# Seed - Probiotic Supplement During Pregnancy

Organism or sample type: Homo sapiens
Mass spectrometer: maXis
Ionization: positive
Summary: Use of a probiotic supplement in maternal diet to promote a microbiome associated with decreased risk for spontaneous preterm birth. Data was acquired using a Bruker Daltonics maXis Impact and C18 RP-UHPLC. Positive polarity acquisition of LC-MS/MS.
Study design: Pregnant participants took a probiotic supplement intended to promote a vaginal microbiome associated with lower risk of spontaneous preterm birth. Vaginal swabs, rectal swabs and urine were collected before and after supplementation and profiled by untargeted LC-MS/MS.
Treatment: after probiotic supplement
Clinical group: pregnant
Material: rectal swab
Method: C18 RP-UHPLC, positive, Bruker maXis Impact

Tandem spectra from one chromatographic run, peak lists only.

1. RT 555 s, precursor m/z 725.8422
337.112[7%] | 667.343[6%] | 668.334[3%] | 723.404[22%] | 723.495[4%] | 723.553[6%] | 725.843[100%]

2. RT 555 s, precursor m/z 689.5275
81.031[1%] | 171.103[1%] | 279.014[1%] | 297.026[4%] | 298.026[1%] | 315.033[2%] | 389.263[1%] | 447.303[1%] | 505.349[1%] | 687.476[3%] | 689.529[100%]

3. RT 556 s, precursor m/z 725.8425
337.109[5%] | 521.284[2%] | 611.270[5%] | 667.344[10%] | 668.356[4%] | 723.178[3%] | 723.406[35%] | 723.512[2%] | 723.557[3%] | 725.842[100%]

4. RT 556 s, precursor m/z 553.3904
550.635[34%] | 551.445[2%] | 551.645[10%] | 553.391[100%]

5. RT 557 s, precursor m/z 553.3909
298.346[2%] | 550.637[29%] | 551.406[2%] | 551.645[12%] | 553.390[100%]

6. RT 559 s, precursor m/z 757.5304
282.815[1%] | 365.138[2%] | 755.584[3%] | 757.531[100%]

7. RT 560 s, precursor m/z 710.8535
87.044[13%] | 99.079[8%] | 108.085[28%] | 115.075[17%] | 117.090[18%] | 137.110[12%] | 157.119[9%] | 175.134[17%] | 176.138[8%] | 215.149[8%] | 250.255[16%] | 262.255[100%] | 280.264[9%] | 365.141[9%] | 366.148[10%] | 389.256[9%] | 413.290[7%] | 447.305[13%] | 504.481[8%] | 505.354[9%] | 516.483[18%] | 534.495[17%] | 563.395[7%] | 690.499[8%] | 696.549[8%] | 707.498[22%] | 708.516[14%] | 709.186[7%]

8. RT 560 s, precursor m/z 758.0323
184.076[2%] | 365.140[1%] | 457.320[1%] | 755.508[1%] | 755.565[2%] | 756.510[2%] | 758.032[100%]

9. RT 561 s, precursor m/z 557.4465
184.886[4%] | 554.382[5%] | 555.435[12%] | 557.446[100%]

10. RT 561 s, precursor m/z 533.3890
184.889[6%] | 249.151[4%] | 279.158[4%] | 280.265[5%] | 318.777[4%] | 336.805[9%] | 361.795[4%] | 363.796[9%] | 381.811[11%] | 408.790[5%] | 453.790[4%] | 531.394[23%] | 533.390[100%]

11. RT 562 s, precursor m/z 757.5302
184.076[1%] | 755.568[1%] | 757.531[100%]

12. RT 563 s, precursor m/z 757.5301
756.522[7%] | 756.956[1%] | 757.025[5%] | 757.355[1%] | 757.421[1%] | 757.530[100%] | 757.873[1%] | 757.962[2%]
